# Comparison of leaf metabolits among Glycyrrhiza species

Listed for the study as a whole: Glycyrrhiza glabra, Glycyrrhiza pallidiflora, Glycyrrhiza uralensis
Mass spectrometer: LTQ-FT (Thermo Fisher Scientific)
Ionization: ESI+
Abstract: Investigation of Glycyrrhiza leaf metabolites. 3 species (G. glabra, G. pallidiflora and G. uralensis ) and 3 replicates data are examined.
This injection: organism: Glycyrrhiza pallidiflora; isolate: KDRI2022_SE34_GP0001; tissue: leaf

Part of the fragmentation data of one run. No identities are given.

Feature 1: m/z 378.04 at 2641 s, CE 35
310.00:100

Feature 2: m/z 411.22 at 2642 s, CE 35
393.23:100|355.17:1|375.31:1

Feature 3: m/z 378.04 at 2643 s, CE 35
309.98:100

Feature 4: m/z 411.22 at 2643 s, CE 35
393.20:100|375.20:4|379.24:4|355.04:3|343.02:3|339.28:2|342.12:2|249.25:2|336.76:1|351.21:1

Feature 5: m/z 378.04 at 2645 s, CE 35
310.00:100

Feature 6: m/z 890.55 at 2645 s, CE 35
581.44:100|872.36:88|816.74:84|871.59:78|736.39:65|840.97:64|760.54:57|728.31:51|801.98:47|802.83:43|696.18:39|746.51:38|455.62:37|623.41:36

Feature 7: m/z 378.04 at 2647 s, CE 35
309.97:100

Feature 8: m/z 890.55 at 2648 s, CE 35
816.85:100|801.79:51|581.35:37|858.16:36|808.19:35|872.35:33|760.15:31|844.50:26|552.13:21|802.85:20|833.11:18|763.84:17|873.06:16|830.15:16

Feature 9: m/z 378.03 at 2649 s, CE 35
309.98:100

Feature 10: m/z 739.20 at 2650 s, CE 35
311.09:100|315.08:39|721.18:18|683.15:16|327.19:12|371.11:12|299.11:5|665.20:4|720.43:3|355.15:3|703.30:2|682.49:2|385.17:2|351.18:1

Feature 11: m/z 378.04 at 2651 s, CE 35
309.97:100

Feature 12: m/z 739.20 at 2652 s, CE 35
311.16:100|683.09:51|315.15:51|327.08:35|721.19:23|299.18:13|371.15:13|665.20:5|720.25:5|355.13:5|385.11:4|664.33:3|703.30:2|695.32:2

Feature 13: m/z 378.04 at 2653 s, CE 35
309.98:100

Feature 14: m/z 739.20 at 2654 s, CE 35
683.07:100|311.11:69|327.09:36|315.09:30|721.24:18|299.17:14|371.12:10|355.22:8|720.63:7|665.18:6|385.19:3|625.20:2|703.43:2|681.32:2

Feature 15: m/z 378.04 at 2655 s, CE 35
309.95:100

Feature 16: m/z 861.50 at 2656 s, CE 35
569.34:100|533.34:69|551.25:13|791.55:4|570.32:4|453.32:3|699.46:3|499.37:2|705.43:2|763.41:2|534.36:2|413.20:2|535.35:2|471.38:2

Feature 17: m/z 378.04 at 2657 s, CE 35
309.97:100

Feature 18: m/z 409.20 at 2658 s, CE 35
337.16:100|353.18:24|391.26:3|281.15:1

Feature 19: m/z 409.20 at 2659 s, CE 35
337.13:100|353.17:23|391.24:2|281.18:1

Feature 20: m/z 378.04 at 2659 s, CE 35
309.97:100

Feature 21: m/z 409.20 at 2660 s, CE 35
337.12:100|353.15:24|391.14:2|281.16:1

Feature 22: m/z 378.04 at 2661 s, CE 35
309.98:100

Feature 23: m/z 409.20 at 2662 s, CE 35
337.11:100|353.14:23|391.19:2|281.11:2

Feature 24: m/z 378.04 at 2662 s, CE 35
309.98:100

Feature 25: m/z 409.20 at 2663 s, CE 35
337.13:100|353.16:24|391.15:2|281.11:1

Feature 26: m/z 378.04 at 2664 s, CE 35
309.98:100

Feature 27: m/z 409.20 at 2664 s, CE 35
337.11:100|353.14:22|391.18:3|281.18:2

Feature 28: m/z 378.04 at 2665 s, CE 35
309.97:100

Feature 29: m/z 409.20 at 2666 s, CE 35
337.11:100|353.14:24|391.22:4|281.20:1

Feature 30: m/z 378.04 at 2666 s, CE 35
309.96:100
